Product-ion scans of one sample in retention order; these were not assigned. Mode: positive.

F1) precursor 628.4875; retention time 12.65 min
[134.021, 81]
[138.092, 99]
[176.068, 77]
[198.781, 81]
[216.921, 80]
[260.952, 77]
[321.318, 77]
[358.989, 77]
[380.890, 118]
[443.288, 78]
[461.300, 134]
[560.047, 77]
[560.501, 1000]
[561.502, 532]
[561.549, 76]
[561.582, 77]
[625.564, 160]
[626.572, 92]

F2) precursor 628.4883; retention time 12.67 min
[106.969, 68]
[125.091, 55]
[232.891, 46]
[292.223, 48]
[374.235, 51]
[447.284, 51]
[461.291, 57]
[510.024, 51]
[558.556, 56]
[560.305, 56]
[560.501, 1000]
[560.634, 56]
[561.503, 385]
[561.581, 62]
[562.505, 63]
[625.373, 51]
[625.565, 162]
[626.574, 135]

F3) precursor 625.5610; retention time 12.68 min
[115.964, 51]
[158.963, 96]
[177.162, 46]
[216.929, 57]
[241.076, 69]
[315.038, 62]
[341.361, 48]
[384.171, 50]
[408.326, 83]
[457.257, 58]
[537.011, 53]
[543.299, 46]
[543.484, 65]
[560.499, 1000]
[561.505, 192]
[561.604, 71]
[623.370, 78]
[625.566, 273]

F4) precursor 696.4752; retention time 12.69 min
[158.967, 104]
[161.147, 136]
[169.036, 106]
[203.126, 196]
[229.150, 143]
[234.170, 110]
[255.149, 114]
[258.159, 106]
[273.099, 128]
[292.223, 134]
[309.338, 108]
[434.968, 136]
[443.261, 112]
[560.501, 1000]
[561.501, 405]
[561.558, 118]
[694.639, 106]
[694.938, 134]

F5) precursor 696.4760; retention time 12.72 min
[87.043, 60]
[131.037, 56]
[160.031, 63]
[197.078, 65]
[203.126, 60]
[311.144, 60]
[345.162, 67]
[362.363, 48]
[394.245, 48]
[406.179, 59]
[417.250, 48]
[443.253, 49]
[540.688, 66]
[560.500, 1000]
[561.505, 389]
[562.512, 105]
[693.371, 70]
[693.497, 56]

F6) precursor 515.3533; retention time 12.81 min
[107.966, 155]
[120.986, 129]
[175.036, 169]
[176.067, 157]
[184.893, 131]
[204.148, 155]
[256.259, 189]
[283.258, 148]
[312.019, 124]
[363.087, 141]
[411.296, 153]
[427.267, 124]
[449.280, 134]
[458.976, 150]
[471.289, 122]
[490.987, 124]
[512.416, 129]
[515.353, 1000]

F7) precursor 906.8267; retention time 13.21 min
[106.946, 155]
[158.961, 263]
[226.951, 1000]
[243.924, 135]
[294.940, 130]
[362.928, 825]
[363.936, 155]
[368.958, 180]
[430.915, 882]
[431.952, 138]
[432.933, 167]
[498.900, 335]
[499.898, 133]
[566.892, 293]
[702.860, 133]
[770.841, 182]
[843.985, 135]
[865.482, 133]

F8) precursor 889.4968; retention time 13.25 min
[158.964, 145]
[216.919, 154]
[226.951, 156]
[294.937, 136]
[344.969, 143]
[385.274, 249]
[386.274, 149]
[407.810, 145]
[414.781, 147]
[420.888, 192]
[480.897, 151]
[498.746, 138]
[505.234, 1000]
[505.299, 158]
[506.231, 319]
[509.246, 134]
[887.529, 145]
[889.493, 220]

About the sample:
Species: Mus musculus
Instrument: maXis
Preparation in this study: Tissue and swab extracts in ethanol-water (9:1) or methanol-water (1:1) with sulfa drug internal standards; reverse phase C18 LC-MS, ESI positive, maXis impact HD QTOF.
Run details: extract: ethanol-water (9:1); health: healthy; method: extraction ethanol-water (9:1); C18 positive ESI; sex: female; genotype: specific pathogen free
Data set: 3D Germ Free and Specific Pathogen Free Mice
